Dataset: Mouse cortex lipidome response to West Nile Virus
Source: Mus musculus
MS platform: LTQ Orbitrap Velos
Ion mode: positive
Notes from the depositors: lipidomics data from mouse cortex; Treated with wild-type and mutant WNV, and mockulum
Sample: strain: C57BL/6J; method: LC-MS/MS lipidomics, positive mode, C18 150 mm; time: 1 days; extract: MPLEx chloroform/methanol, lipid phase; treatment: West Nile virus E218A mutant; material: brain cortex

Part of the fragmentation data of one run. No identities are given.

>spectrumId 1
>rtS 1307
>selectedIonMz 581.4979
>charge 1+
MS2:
440.3962 / 100
441.4019 / 49
563.2926 / 45
393.3405 / 33
523.4308 / 32
564.3453 / 31
392.3242 / 19
496.2849 / 16
302.2218 / 15
521.2458 / 15
536.2593 / 14
501.3447 / 14
522.2571 / 12
538.3632 / 11
524.3461 / 10
537.5539 / 10
497.3407 / 9
546.4832 / 9

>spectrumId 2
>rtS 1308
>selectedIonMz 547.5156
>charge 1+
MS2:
461.2620 / 100
146.9812 / 91
488.2805 / 64
341.3036 / 51
207.9970 / 48
342.3065 / 42
443.2532 / 23
120.9660 / 12
487.2285 / 8
128.9521 / 7
128.1161 / 6
440.9504 / 6
434.6913 / 6
195.0022 / 6
104.1074 / 6
224.1683 / 6
368.3733 / 5
325.3246 / 5

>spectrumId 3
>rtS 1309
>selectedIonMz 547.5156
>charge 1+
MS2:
488.2634 / 100
529.4814 / 24
530.3393 / 17
487.3220 / 17
280.3202 / 16
489.3067 / 8
502.3341 / 8
503.3745 / 8
340.3885 / 6
268.2107 / 5
538.7418 / 4
473.4169 / 4
459.2008 / 4
325.2995 / 4
531.0112 / 4
484.3932 / 4
429.2361 / 3
417.4803 / 3

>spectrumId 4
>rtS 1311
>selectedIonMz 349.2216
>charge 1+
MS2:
332.1192 / 100
266.0652 / 52
207.9629 / 34
331.1902 / 18
170.0453 / 9
265.0597 / 6
207.1182 / 5
206.0684 / 4
144.1498 / 3
267.2636 / 2

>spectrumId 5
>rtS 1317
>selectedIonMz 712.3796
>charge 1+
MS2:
654.3299 / 100
184.0725 / 87
598.2687 / 38
133.0852 / 24
369.1805 / 20
341.3029 / 15
637.3000 / 15
592.2682 / 8
117.0900 / 8
97.0085 / 7
115.0742 / 7
274.1458 / 6
187.9601 / 6
175.1355 / 6
280.1073 / 6
97.1011 / 6
510.8063 / 5
291.2852 / 5

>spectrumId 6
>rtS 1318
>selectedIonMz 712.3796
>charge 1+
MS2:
654.3490 / 100
694.5033 / 17
703.1378 / 8
693.4750 / 5
669.4226 / 4
625.3839 / 4
655.5172 / 4
591.7863 / 3
571.4811 / 3
653.3173 / 2
695.4213 / 2
614.5349 / 2

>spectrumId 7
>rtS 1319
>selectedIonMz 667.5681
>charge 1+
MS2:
649.5223 / 100
296.2331 / 65
526.4337 / 64
650.4042 / 56
609.4018 / 45
624.5969 / 45
184.1071 / 30
389.0695 / 27
547.3650 / 25
341.1191 / 23
591.5858 / 22
294.2861 / 21
347.0911 / 21
622.4607 / 20
468.1173 / 19
640.2824 / 19
280.2684 / 19
632.4625 / 18

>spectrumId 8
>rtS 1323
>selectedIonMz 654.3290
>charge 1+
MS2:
598.2424 / 100
637.2967 / 59
369.1982 / 12
599.3849 / 7
581.2717 / 5
542.1560 / 4
638.3427 / 4

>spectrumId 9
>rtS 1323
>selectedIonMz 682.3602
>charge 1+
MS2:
581.2408 / 100
637.3035 / 48
582.2454 / 32
525.1792 / 21
638.3076 / 18
526.1827 / 6
393.0851 / 5

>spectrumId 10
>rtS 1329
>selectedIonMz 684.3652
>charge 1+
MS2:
583.2473 / 100
582.2411 / 42
527.1858 / 40
526.1790 / 30
393.0849 / 14
525.1553 / 13
394.0900 / 13
359.0277 / 11
395.0880 / 9
337.0235 / 7
510.1509 / 6
402.9235 / 6
383.2710 / 6
368.3815 / 5
382.8849 / 5
132.1700 / 5
589.8550 / 5
646.4617 / 5

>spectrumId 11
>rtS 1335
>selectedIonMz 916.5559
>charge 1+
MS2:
581.2401 / 100
525.1786 / 53
393.0844 / 27
337.0224 / 15
637.3098 / 8
184.0724 / 7
469.1184 / 7
147.1163 / 4
239.0465 / 3
526.1696 / 2
245.2249 / 2
470.0871 / 2
582.2261 / 2
575.2286 / 2

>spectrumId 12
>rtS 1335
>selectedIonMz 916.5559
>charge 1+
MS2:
637.4169 / 100
898.5280 / 78
573.4351 / 20
625.6110 / 18
638.5234 / 11
905.3843 / 9
875.3462 / 6
636.1415 / 5
582.8487 / 5
899.8440 / 4
608.7843 / 4
542.1472 / 3
280.1974 / 3
447.3317 / 3
463.1357 / 3
491.9823 / 2

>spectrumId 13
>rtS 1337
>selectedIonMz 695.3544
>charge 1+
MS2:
430.1233 / 100
522.8125 / 77
608.1652 / 64
659.4132 / 54
390.3772 / 50
291.2586 / 44
354.2005 / 31
592.9458 / 27
325.3092 / 19

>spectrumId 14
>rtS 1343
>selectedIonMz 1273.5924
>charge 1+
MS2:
637.3107 / 100
581.2386 / 37
525.3085 / 16
469.1501 / 2

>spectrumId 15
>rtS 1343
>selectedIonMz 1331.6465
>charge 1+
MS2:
1148.3999 / 100
1275.6348 / 50
695.2844 / 39
1194.5621 / 22
1196.6713 / 20
615.6995 / 18
1146.0555 / 12
902.9645 / 7
580.1833 / 6
1174.0027 / 5
588.7756 / 5
1156.9091 / 5
1228.8159 / 4
938.5795 / 3

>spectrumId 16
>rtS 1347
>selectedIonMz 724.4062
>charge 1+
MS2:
396.3511 / 100
724.4033 / 78
343.3736 / 37
625.4791 / 31
320.1166 / 28
697.2960 / 28
681.5261 / 27
486.3042 / 20
637.6084 / 14
712.5259 / 13
241.9259 / 12

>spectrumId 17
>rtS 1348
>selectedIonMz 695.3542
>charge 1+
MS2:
554.4382 / 100
676.4625 / 63
645.6484 / 45
402.2809 / 40
342.3641 / 34
489.4559 / 29
596.2228 / 20
465.1939 / 18
365.1572 / 15
467.3215 / 6

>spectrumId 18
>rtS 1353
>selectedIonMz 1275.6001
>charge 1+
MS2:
638.4207 / 100
639.4161 / 82
637.3967 / 61
582.3289 / 47
581.3514 / 37
583.3040 / 27
525.2654 / 18
526.1843 / 8
527.2470 / 6
470.2769 / 2

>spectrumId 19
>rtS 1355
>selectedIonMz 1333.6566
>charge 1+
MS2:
1315.7842 / 100
1278.0177 / 73
1281.9043 / 67
1219.8441 / 66
1276.1371 / 63
1109.9646 / 62
1289.3280 / 50
1247.5392 / 48
729.3485 / 45
1324.7260 / 27
1136.2854 / 27
1226.8439 / 25
987.4727 / 24
1238.8835 / 22
331.8073 / 20
1331.0564 / 19
947.6573 / 19
1196.7147 / 18

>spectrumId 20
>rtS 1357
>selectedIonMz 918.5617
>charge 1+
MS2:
918.5708 / 100
900.4742 / 31
859.5339 / 16
831.6600 / 11
455.4362 / 10
697.6035 / 9
562.6012 / 8
658.7848 / 6
735.5243 / 6
875.5521 / 6
886.0802 / 6
863.2826 / 5
821.6738 / 5
813.8708 / 5
777.7074 / 5
731.6721 / 5
499.4478 / 5
579.1346 / 5

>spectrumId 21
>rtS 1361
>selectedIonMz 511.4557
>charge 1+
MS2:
230.2038 / 100
493.4156 / 72
451.2986 / 42
466.4660 / 19
395.4559 / 14
487.7809 / 13
444.3378 / 11
494.7554 / 11
467.3976 / 10
437.4433 / 9
439.3983 / 9
470.3541 / 8
360.1239 / 8
357.0355 / 8
482.9237 / 7
243.2335 / 6
235.1035 / 6
267.2983 / 6

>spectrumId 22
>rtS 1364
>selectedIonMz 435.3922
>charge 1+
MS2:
171.0679 / 100
418.3403 / 78
154.0336 / 40
417.3361 / 5
400.3843 / 3
322.9462 / 3
418.9969 / 2

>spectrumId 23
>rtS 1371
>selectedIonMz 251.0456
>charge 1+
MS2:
233.1758 / 100
205.0938 / 32
192.0967 / 17
128.9657 / 16
191.1478 / 15
123.0164 / 15
137.1163 / 12
223.1888 / 12
232.2897 / 9
140.0066 / 5
179.0545 / 5

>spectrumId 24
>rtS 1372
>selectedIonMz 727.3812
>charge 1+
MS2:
669.3295 / 100
613.2661 / 74
184.0725 / 39
369.1816 / 38
557.2037 / 17
727.3826 / 9
543.3611 / 8
544.3672 / 7
606.5561 / 6
219.1732 / 5
313.1218 / 5
435.7335 / 4
238.9870 / 4
200.9923 / 4
91.0943 / 4
117.9359 / 4
531.6287 / 4
591.2045 / 4

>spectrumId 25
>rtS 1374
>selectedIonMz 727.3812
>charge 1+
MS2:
669.3824 / 100
628.6400 / 20
667.4009 / 10
709.6212 / 7
708.5399 / 7
629.6388 / 5
684.6422 / 4
683.5145 / 3
694.5330 / 2

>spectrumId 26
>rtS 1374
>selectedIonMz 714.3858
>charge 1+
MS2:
613.2679 / 100
669.3304 / 100
369.1817 / 54
557.2056 / 31
313.1194 / 11
283.1089 / 5
181.0256 / 4
283.2626 / 3
245.0931 / 3
184.0730 / 2
339.1712 / 2

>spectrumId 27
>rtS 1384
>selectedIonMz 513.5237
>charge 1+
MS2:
257.2234 / 100
256.2789 / 56
258.1563 / 51

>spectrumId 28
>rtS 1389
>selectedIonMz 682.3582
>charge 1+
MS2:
623.3635 / 100
416.1942 / 64
654.8417 / 52
584.4738 / 46
541.4059 / 45
649.5214 / 34
583.6422 / 32
439.1385 / 28
341.3530 / 27
663.6298 / 26
362.0357 / 25
670.5534 / 24
657.2621 / 23
395.1204 / 22
415.4683 / 22
656.1396 / 22
664.4924 / 21
220.2705 / 21

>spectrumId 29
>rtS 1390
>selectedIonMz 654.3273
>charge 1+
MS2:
636.4584 / 100
635.3350 / 72
399.2998 / 70
534.3487 / 62
449.3339 / 57
530.2939 / 45
615.6055 / 41
464.9799 / 37
416.3824 / 35
388.0394 / 31
199.1342 / 29
267.1843 / 29
290.1300 / 27
313.9642 / 24
612.3463 / 24
500.3527 / 22
377.4333 / 21
215.2681 / 20

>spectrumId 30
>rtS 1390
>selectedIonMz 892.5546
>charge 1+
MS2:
184.0726 / 100
709.4621 / 44
256.2631 / 32
581.2379 / 30
257.2655 / 25
637.2949 / 23
636.2908 / 21
525.1864 / 14
393.0834 / 11
258.2695 / 7
751.4700 / 6
185.0760 / 6
124.9992 / 6
341.3001 / 6
337.0229 / 6
635.2932 / 4
327.1791 / 3
471.5780 / 3

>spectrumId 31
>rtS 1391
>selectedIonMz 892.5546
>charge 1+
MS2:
637.3758 / 100
833.5369 / 60
874.5630 / 58
849.5304 / 10
856.5273 / 10
636.3541 / 9
805.1873 / 8
707.5233 / 6
635.3005 / 5
848.7323 / 5
832.2637 / 5
751.5635 / 5
769.6770 / 4
875.9136 / 3
524.4688 / 3
794.4326 / 3
718.6650 / 3
256.2323 / 3

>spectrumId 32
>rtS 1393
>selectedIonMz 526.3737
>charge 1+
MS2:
470.2184 / 100
465.2970 / 28
469.3433 / 17
508.3930 / 13
471.1901 / 9
387.0797 / 4
494.1107 / 4
261.2176 / 3
509.5752 / 3
414.0470 / 3
303.0918 / 3
483.1340 / 3
239.1222 / 2
421.2507 / 2
338.0576 / 2

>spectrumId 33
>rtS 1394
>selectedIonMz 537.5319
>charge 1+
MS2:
256.2625 / 100
149.0446 / 49
300.0612 / 48
299.0603 / 45
282.0504 / 39
416.0345 / 34
281.0495 / 33
282.2781 / 14
345.9792 / 10
167.0550 / 10
415.0359 / 8
410.3524 / 7
282.7241 / 7
342.0163 / 7
216.8650 / 6
344.9719 / 6
223.0629 / 6
434.1598 / 6

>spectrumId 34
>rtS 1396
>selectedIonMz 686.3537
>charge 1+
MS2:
668.3572 / 100
562.4764 / 30
545.2726 / 24
184.0242 / 20
669.3995 / 20
433.0761 / 18
446.2514 / 17
497.0758 / 17
627.4386 / 17
573.9268 / 17
588.5441 / 16
464.4583 / 15
552.1857 / 15
466.2543 / 13
459.8540 / 13
471.4278 / 12
629.1382 / 11
570.4025 / 11

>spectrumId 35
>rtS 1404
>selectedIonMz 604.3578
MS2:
463.2857 / 100
265.1547 / 4

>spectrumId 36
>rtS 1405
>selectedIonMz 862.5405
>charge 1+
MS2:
844.5481 / 100
718.4738 / 69
775.5052 / 48
732.4095 / 43
726.5367 / 37
677.6295 / 29
688.4607 / 26
826.5913 / 12
721.5400 / 11
655.6179 / 11
762.5426 / 9
689.4070 / 9
845.3173 / 9
803.4863 / 9
660.5499 / 8
714.3837 / 8
764.7610 / 8
802.4531 / 7

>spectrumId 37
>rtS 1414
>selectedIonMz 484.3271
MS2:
343.3102 / 100
341.3035 / 28
342.3074 / 21
484.3214 / 5
312.3144 / 5
155.0101 / 2
310.3108 / 2
184.0734 / 2

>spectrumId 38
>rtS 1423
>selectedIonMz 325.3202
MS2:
307.1673 / 100
257.1213 / 68
243.1694 / 25
289.1882 / 16
279.0718 / 15
253.1805 / 14
265.1468 / 14
267.1597 / 11
293.3150 / 11
283.1224 / 11
165.1498 / 9
205.1237 / 8
123.1159 / 8
211.0525 / 8
316.1638 / 8
261.2245 / 7
217.1776 / 7
137.1115 / 6

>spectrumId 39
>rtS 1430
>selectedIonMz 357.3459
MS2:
339.2246 / 100
245.1672 / 60
312.1823 / 26
115.0813 / 24
269.1019 / 24
311.2084 / 21
133.0774 / 19
315.2761 / 18
291.7702 / 16
273.2875 / 13
227.1281 / 12
288.1269 / 10
340.1187 / 10
316.0168 / 9
255.2158 / 9
259.2271 / 8
189.1978 / 8
211.1129 / 8

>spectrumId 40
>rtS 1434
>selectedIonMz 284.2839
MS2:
267.2061 / 100
266.2183 / 67
249.2185 / 55
248.1919 / 38
247.1819 / 7
284.2849 / 6
150.1433 / 4
178.2034 / 3
165.1333 / 3
157.1341 / 3
136.0463 / 3
164.1844 / 3
171.2078 / 3
156.2008 / 3
214.2058 / 2
199.1617 / 2
111.1370 / 2
154.1209 / 2

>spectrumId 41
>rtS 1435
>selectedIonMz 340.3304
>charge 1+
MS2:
322.1713 / 100
285.1834 / 55
323.3021 / 47
267.2342 / 38
295.8198 / 34
317.3555 / 33
200.0468 / 30
265.2000 / 28
282.0993 / 27
325.0152 / 20
123.0039 / 19
172.0717 / 18
266.2547 / 18
185.1725 / 17
277.2630 / 17
94.9903 / 17
153.1494 / 13
95.9462 / 12

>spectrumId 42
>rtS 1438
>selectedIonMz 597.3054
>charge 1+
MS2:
455.1347 / 100
342.3072 / 48
341.3035 / 22
350.2054 / 8
317.2311 / 5
316.2256 / 4
318.2349 / 3
184.0729 / 2
263.2388 / 2
333.2964 / 2

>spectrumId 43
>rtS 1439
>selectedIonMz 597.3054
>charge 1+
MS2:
455.0946 / 100
316.8983 / 31
461.4153 / 23
469.4464 / 21
441.4717 / 20
499.3163 / 19
497.4198 / 17
357.0857 / 16
440.7598 / 15
285.2714 / 14
201.1071 / 14
382.4476 / 14
395.3545 / 13
489.0446 / 11
581.3826 / 10
503.9099 / 10
579.7709 / 10
413.3541 / 10

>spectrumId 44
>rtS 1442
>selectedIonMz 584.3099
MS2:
442.8081 / 100
528.2609 / 46
527.2267 / 39
565.7087 / 19
566.4512 / 18
318.1595 / 16
486.2448 / 14
567.4745 / 12
487.3835 / 9
537.4037 / 8
468.5573 / 7
475.2836 / 6
411.3498 / 6
197.1065 / 6
222.9769 / 6
509.2673 / 6
541.5212 / 5
505.2141 / 4

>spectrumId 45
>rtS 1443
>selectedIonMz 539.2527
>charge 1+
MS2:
483.2118 / 100
159.0118 / 36
231.0273 / 31
174.9949 / 14
253.0753 / 13
455.2131 / 5
131.0733 / 4

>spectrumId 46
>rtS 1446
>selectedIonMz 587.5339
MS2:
569.3923 / 100
396.2474 / 83
342.2910 / 49
489.4099 / 44
570.2972 / 35
341.2824 / 34
545.3749 / 34
446.4463 / 27
447.3611 / 24
305.2254 / 19
542.3121 / 16
395.4032 / 14
321.0905 / 12
320.0472 / 11
578.3513 / 11
304.1805 / 11
370.1337 / 11
435.2583 / 10

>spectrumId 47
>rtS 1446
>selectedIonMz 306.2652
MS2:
306.2661 / 100
289.8374 / 3
221.1653 / 3

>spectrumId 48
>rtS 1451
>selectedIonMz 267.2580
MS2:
249.2434 / 100
247.1764 / 12
125.0519 / 9
137.9707 / 8
152.1759 / 7
165.2060 / 6
110.1216 / 6
113.0134 / 5
197.1703 / 5
124.1327 / 4
180.0959 / 4
150.0624 / 4
193.2085 / 4
137.0407 / 4
151.1106 / 3
192.2055 / 3
211.1901 / 3
179.1336 / 3

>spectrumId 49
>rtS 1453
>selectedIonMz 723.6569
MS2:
582.5333 / 100
625.4664 / 64
705.4781 / 30
706.4469 / 22
583.3115 / 15
442.1098 / 13
667.4327 / 11
626.6467 / 9
603.8370 / 9
638.3164 / 8
687.9045 / 8
680.5653 / 7
600.4215 / 6
533.2833 / 5
664.5697 / 5
663.4541 / 5
538.3559 / 5
593.2783 / 5

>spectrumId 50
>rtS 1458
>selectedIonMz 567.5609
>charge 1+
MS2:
426.3517 / 100
495.3935 / 83
284.2968 / 73
423.3698 / 42
549.3183 / 40
283.2999 / 25
521.4447 / 22
401.4664 / 15
520.6996 / 14
463.5139 / 14
441.4359 / 12
396.3183 / 11
453.6715 / 11
279.2085 / 9
479.3040 / 8
477.1793 / 8
280.1887 / 8
565.9498 / 8

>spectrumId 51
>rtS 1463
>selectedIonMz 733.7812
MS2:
184.0726 / 100
191.1423 / 24
151.0749 / 13
548.2391 / 10
282.2746 / 9
135.0797 / 8
341.1984 / 4
185.0764 / 3
342.3100 / 2
247.2353 / 2
587.0145 / 2

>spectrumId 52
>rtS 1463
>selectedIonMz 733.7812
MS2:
604.3850 / 100
548.2483 / 70
660.3373 / 46
592.5468 / 29
715.5120 / 22
659.4799 / 14
716.4401 / 12
635.5328 / 9
184.1314 / 7
342.1752 / 6
698.5798 / 6
690.6089 / 6
697.3812 / 5
701.3635 / 5
673.5234 / 5
452.0070 / 5
392.3604 / 4
593.5319 / 4

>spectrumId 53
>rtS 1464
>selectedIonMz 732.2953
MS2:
184.0727 / 100
339.2060 / 27
282.2788 / 9
338.1956 / 6
341.3033 / 5
591.4347 / 5
547.4329 / 4
184.0274 / 4
387.2507 / 3
451.2366 / 3
172.0696 / 3
129.1129 / 3
524.3862 / 3
720.2148 / 3
667.8589 / 3
314.2220 / 3
188.1168 / 3
387.3928 / 3

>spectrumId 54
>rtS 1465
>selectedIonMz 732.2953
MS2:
714.5131 / 100
590.4156 / 74
713.5797 / 57
184.1363 / 37
672.5326 / 35
689.5277 / 32
591.4897 / 27
634.4474 / 23
546.3702 / 22
700.6017 / 21
447.8655 / 19
688.4933 / 18
671.4235 / 18
470.7779 / 16
633.3896 / 16
645.3280 / 14
582.8760 / 14
696.4805 / 13

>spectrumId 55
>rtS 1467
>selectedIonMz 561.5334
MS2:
544.6289 / 100
463.4184 / 59
341.2917 / 54
370.1805 / 51
526.6482 / 36
543.3689 / 35
280.3487 / 25
475.8687 / 25
517.1077 / 25
503.1066 / 21
278.0940 / 17
459.4329 / 17
343.2520 / 13
382.4392 / 11
420.2839 / 11
203.2337 / 9
326.8490 / 9
490.3425 / 9

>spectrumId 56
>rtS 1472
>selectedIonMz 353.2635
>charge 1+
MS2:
311.9991 / 100
225.2868 / 78
279.1577 / 63
107.9111 / 31

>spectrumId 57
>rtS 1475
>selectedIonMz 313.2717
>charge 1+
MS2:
257.2040 / 100
239.1751 / 79
313.2675 / 55
95.0411 / 24
109.0746 / 18
123.0404 / 18
137.1067 / 15
81.0195 / 14
83.0407 / 12
221.1503 / 11
97.1314 / 10
125.1232 / 7
165.1402 / 5
69.0779 / 4
151.1045 / 4
237.2499 / 2

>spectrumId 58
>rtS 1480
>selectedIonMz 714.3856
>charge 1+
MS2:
613.2673 / 100
369.1813 / 75
669.3296 / 56
557.2049 / 50
313.1189 / 26
184.0727 / 15
181.0254 / 8
283.1086 / 8
245.0932 / 5
501.1405 / 4
353.1855 / 3
383.1956 / 3
227.0457 / 2
339.1693 / 2

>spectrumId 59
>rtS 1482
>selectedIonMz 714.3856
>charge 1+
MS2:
669.3109 / 100
696.5005 / 6
613.2719 / 6
629.0985 / 4
616.4943 / 3
573.4417 / 3
678.3439 / 3
594.4836 / 2
655.7866 / 2
184.0380 / 2
671.3805 / 2
470.6873 / 2
429.8990 / 2

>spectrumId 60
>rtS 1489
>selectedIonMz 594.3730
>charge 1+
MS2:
482.3266 / 100
341.2906 / 76
464.2998 / 21
576.4177 / 12
338.1657 / 9
392.2688 / 4
453.4321 / 3
141.9521 / 3
339.9556 / 3
